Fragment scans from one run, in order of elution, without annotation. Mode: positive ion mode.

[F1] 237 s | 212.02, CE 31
strong (>30%): 149.05 193.25 194.06 195.10
medium (5-30%): 151.18 165.10 166.11 169.09 175.15 177.17 179.05 180.15 183.12 184.10

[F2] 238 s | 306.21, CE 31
strong (>30%): 288.10
medium (5-30%): 228.17 242.09 260.12 289.16
weak (<5%): 146.15 201.11

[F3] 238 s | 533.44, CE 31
strong (>30%): 516.25
medium (5-30%): 177.06 221.03 229.65 243.05 251.65 273.63 295.44 317.49 480.79 502.74
weak (<5%): 265.08 471.56 524.66

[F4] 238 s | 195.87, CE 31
strong (>30%): 164.00
medium (5-30%): 150.12 163.22 177.12 178.07
weak (<5%): 134.17 151.06 167.16 179.14

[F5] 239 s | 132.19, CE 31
strong (>30%): 86.13

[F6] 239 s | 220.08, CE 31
strong (>30%): 202.23 203.17
medium (5-30%): 126.16 201.24
weak (<5%): 127.20 175.12 177.11 188.08 191.13 192.22

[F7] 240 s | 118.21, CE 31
strong (>30%): 72.09

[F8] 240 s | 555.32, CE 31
strong (>30%): 538.29
medium (5-30%): 177.09 207.61 221.13 229.49 243.05 251.44 265.01 273.52 295.50 317.48 493.54 502.80 524.85

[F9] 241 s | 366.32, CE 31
strong (>30%): 320.26
medium (5-30%): 264.21 293.26 305.24 321.31 322.26
weak (<5%): 292.21

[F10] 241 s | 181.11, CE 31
strong (>30%): 133.17 134.16 148.97
medium (5-30%): 135.12 163.10
weak (<5%): 132.32 162.04

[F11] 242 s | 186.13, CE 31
strong (>30%): 88.08 110.10 167.05 168.26 169.07
medium (5-30%): 111.09 123.13 139.09 140.15 149.19 153.04 154.05 157.02 170.04

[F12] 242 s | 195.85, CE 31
strong (>30%): 164.05
medium (5-30%): 135.13 150.11 163.05 167.17 177.10 178.06
weak (<5%): 134.18 149.10 151.13 154.11

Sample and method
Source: Rattus norvegicus
Mass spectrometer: Thermo Q Exactive Orbitrap
Material: brain tissue
Method: positive mode, reversed phase C18-PFP
Run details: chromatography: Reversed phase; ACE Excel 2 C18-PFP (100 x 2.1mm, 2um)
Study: Cocaine administration and withdrawal
